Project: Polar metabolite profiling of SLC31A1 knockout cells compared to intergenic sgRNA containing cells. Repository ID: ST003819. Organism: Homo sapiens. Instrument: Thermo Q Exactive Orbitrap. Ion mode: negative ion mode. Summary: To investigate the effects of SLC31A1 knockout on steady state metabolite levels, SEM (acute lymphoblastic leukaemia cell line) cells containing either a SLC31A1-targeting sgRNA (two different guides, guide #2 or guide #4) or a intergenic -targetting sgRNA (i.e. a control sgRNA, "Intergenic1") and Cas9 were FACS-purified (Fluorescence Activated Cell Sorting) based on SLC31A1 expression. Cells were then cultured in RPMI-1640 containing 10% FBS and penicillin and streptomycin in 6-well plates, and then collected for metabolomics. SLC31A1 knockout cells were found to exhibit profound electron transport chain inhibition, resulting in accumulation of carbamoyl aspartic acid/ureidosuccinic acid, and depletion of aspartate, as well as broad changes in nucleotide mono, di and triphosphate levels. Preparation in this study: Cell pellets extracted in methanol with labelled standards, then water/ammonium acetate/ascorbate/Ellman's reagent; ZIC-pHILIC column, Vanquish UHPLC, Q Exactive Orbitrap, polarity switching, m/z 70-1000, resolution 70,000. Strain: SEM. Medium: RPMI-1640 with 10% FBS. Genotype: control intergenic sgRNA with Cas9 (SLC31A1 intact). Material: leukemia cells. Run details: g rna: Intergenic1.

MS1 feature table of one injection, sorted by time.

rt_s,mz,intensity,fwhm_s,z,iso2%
102,225.010,4.9e5,9,-,-
102,214.000,4.6e5,10,-,-
102,554.290,4.2e5,14,-,-
102,482.254,3.3e5,18,-,-
102,154.994,3.3e5,14,-,-
102,154.984,2.8e5,17,-,-
102,94.995,2.1e5,11,-,-
103,138.020,1.5e6,39,-,-
103,309.153,1.3e6,11,-,-
103,847.597,1.3e6,24,-,-
103,447.135,1.1e6,14,-,-
103,227.202,9.5e5,11,-,-
103,337.012,9.2e5,11,-,-
103,378.811,8.3e5,9,-,-
103,422.765,7.0e5,9,-,-
103,154.003,5.2e5,15,-,-
103,229.986,4.8e5,8,-,-
103,378.967,4.8e5,9,-,-
103,316.011,4.5e5,11,-,-
103,205.160,4.3e5,14,-,-
103,426.986,3.6e5,16,-,-
103,225.928,3.6e5,14,-,-
103,423.221,3.5e5,9,-,-
103,218.986,3.3e5,6,-,-
103,506.288,3.0e5,22,-,-
103,226.107,2.8e5,16,-,-
103,106.995,2.8e5,14,-,-
103,195.012,2.7e5,10,-,-
103,324.173,2.7e5,8,-,-
103,94.335,2.5e5,9,-,-
103,80.131,2.3e5,7,-,-
103,279.233,2.1e5,18,-,-
103,673.485,2.0e5,13,-,-
104,391.024,9.5e5,11,-,-
104,295.138,9.3e5,9,-,-
104,815.032,8.5e5,9,1,-
104,94.226,7.8e5,10,-,-
104,382.998,7.5e5,11,-,-
104,410.978,7.1e5,15,-,-
104,135.986,6.2e5,9,-,-
104,318.998,5.0e5,13,-,-
104,261.996,4.7e5,7,-,-
104,341.061,3.8e5,11,-,-
104,297.243,3.8e5,13,-,-
104,81.689,3.4e5,11,-,-
104,154.962,3.4e5,13,-,-
104,373.991,3.3e5,11,-,-
104,305.976,3.2e5,10,-,-
104,94.336,3.1e5,9,-,-
104,94.224,2.9e5,9,-,-
104,223.134,2.8e5,10,-,-
104,83.246,1.9e5,7,-,-
106,94.114,2.1e6,11,-,-
106,259.984,2.0e6,11,-,-
106,420.033,1.6e6,14,1,-
106,123.999,1.5e6,14,-,-
106,168.966,1.3e6,13,-,-
106,763.566,1.3e6,25,-,-
106,849.612,1.2e6,38,-,-
106,878.978,1.2e6,9,1,-
106,744.558,1.1e6,45,1,-
106,290.990,9.5e5,10,-,-
106,151.981,8.5e5,11,-,-
106,94.753,7.8e5,13,-,-
106,334.001,7.7e5,10,-,-
106,105.751,6.6e5,13,-,-
106,94.113,6.5e5,11,-,-
106,257.990,6.0e5,13,-,-
106,289.980,5.6e5,8,-,-
106,288.016,4.9e5,8,-,-
106,289.024,4.3e5,13,-,-
106,108.003,4.2e5,9,-,-
106,506.978,4.0e5,10,-,-
106,764.212,3.8e5,10,-,-
106,124.994,3.7e5,6,-,-
106,277.975,3.0e5,16,-,-
106,91.178,2.6e5,11,-,-
106,873.612,2.0e5,13,-,-
107,293.176,2.2e6,16,1,-
107,408.980,2.2e6,13,-,-
107,224.002,1.8e6,13,-,-
107,185.969,1.4e6,11,-,-
107,305.019,1.1e6,14,-,-
107,363.979,9.5e5,10,-,-
107,241.217,7.6e5,13,-,-
107,388.061,4.6e5,11,-,-
107,182.028,4.5e5,13,-,-
107,110.991,4.3e5,17,-,-
107,168.989,3.5e5,5,-,-
107,522.921,3.3e5,16,-,-
107,584.357,3.2e5,14,-,-
107,164.018,3.0e5,11,-,-
107,235.170,2.9e5,9,-,-
107,275.013,2.5e5,15,-,-
108,393.022,1.6e6,11,1,-
108,212.002,1.3e6,11,-,-
108,422.973,1.2e6,15,-,-
108,309.171,9.3e5,9,1,-
108,832.988,7.9e5,10,-,-
108,529.276,4.9e5,17,-,-
108,230.994,4.6e5,14,-,-
108,311.222,3.2e5,10,-,-
108,241.072,2.9e5,9,-,-
108,262.988,2.9e5,13,-,-
108,834.590,2.5e5,13,-,-
108,227.997,2.3e5,11,-,-
108,107.991,1.8e5,11,-,-
109,248.080,8.9e5,10,-,-
109,485.992,5.2e5,19,-,-
109,301.218,4.6e5,13,-,-
109,108.003,4.1e5,6,-,-
109,80.965,4.1e5,84,-,-
109,486.940,3.5e5,6,-,-
109,233.155,3.1e5,19,-,-
109,850.616,3.0e5,21,-,-
109,239.129,2.8e5,10,-,-
110,299.202,9.0e5,14,1,-
110,269.139,7.4e5,10,-,-
110,199.170,7.4e5,11,-,-
110,135.030,6.9e5,17,-,-
110,379.199,5.4e5,15,-,-
110,352.981,5.1e5,16,-,-
110,216.124,2.8e5,10,-,-
110,776.564,2.7e5,9,-,-
110,775.553,2.3e5,6,-,-
110,211.134,1.8e5,6,-,-
111,106.041,9.5e5,5,-,-
111,339.254,5.9e5,14,-,-
111,682.016,5.9e5,8,1,-
111,313.182,4.0e5,13,-,-
111,505.970,2.7e5,9,-,-
111,402.021,2.1e5,8,-,-
111,765.532,2.0e5,6,-,-
112,171.139,2.0e6,9,1,-
112,258.008,1.5e6,8,1,-
112,456.974,1.2e6,10,1,37
112,349.978,8.5e5,11,-,-
112,210.041,8.4e5,18,-,-
112,185.155,5.2e5,7,-,-
112,332.975,4.2e5,11,-,-
112,583.931,2.5e5,8,-,-
112,526.257,2.3e5,13,-,-
112,765.574,1.8e5,16,-,-
114,639.901,9.8e5,11,1,15
114,350.985,7.3e5,8,1,-
114,551.956,6.6e5,13,-,-
114,503.972,6.2e5,13,-,-
114,774.550,2.5e5,16,-,-
114,251.483,2.0e5,13,-,-
114,874.623,1.8e5,10,-,-
115,165.041,5.0e5,10,-,-
115,239.140,2.3e5,23,-,-
115,499.100,2.2e5,10,-,-
115,579.936,2.0e5,13,-,-
115,329.140,1.8e5,14,-,-
116,332.985,3.4e5,14,-,-
116,267.015,1.9e5,9,-,-
116,179.995,1.8e5,13,-,-
117,315.197,9.5e5,15,1,-
117,498.289,3.4e5,12,1,-
117,376.973,3.1e5,8,-,-
117,317.212,2.5e5,12,-,-
117,778.971,1.7e5,9,-,-
118,289.102,2.0e6,8,1,-
118,373.130,1.3e6,12,1,-
118,354.962,7.2e5,10,1,49
118,515.991,3.0e5,10,-,-
118,327.218,1.8e5,10,-,-
119,212.012,1.5e6,7,1,34
119,591.944,1.1e6,10,1,16
119,757.101,4.1e5,8,1,-
119,167.038,2.3e5,6,-,-
119,303.948,2.0e5,8,-,-
119,177.092,1.9e5,13,-,-
119,126.012,1.8e5,6,-,-
121,279.045,1.3e6,8,1,-
121,575.949,5.6e5,10,1,-
121,329.176,4.2e5,10,1,-
121,333.207,3.6e5,15,-,-
121,747.041,2.9e5,8,-,-
121,329.234,2.5e5,12,-,-
121,318.968,2.1e5,9,-,-
121,471.069,1.9e5,12,-,-
122,323.035,3.7e5,8,-,-
122,282.021,3.0e5,7,-,-
122,344.027,1.7e5,9,-,-
123,182.038,4.6e5,9,-,-
123,361.166,2.3e5,13,-,-
124,465.018,1.8e5,9,-,-
125,242.176,1.5e6,9,1,-
125,214.018,6.2e5,6,-,-
125,208.025,5.4e5,13,-,-
125,353.052,2.6e5,8,-,-
125,168.030,2.3e5,7,-,-
126,197.996,1.3e6,8,1,29
126,209.009,1.3e6,13,1,-
126,393.981,9.4e5,8,1,-
126,180.030,9.2e5,7,1,-
126,136.040,4.5e5,10,-,-
126,224.039,3.8e5,8,-,-
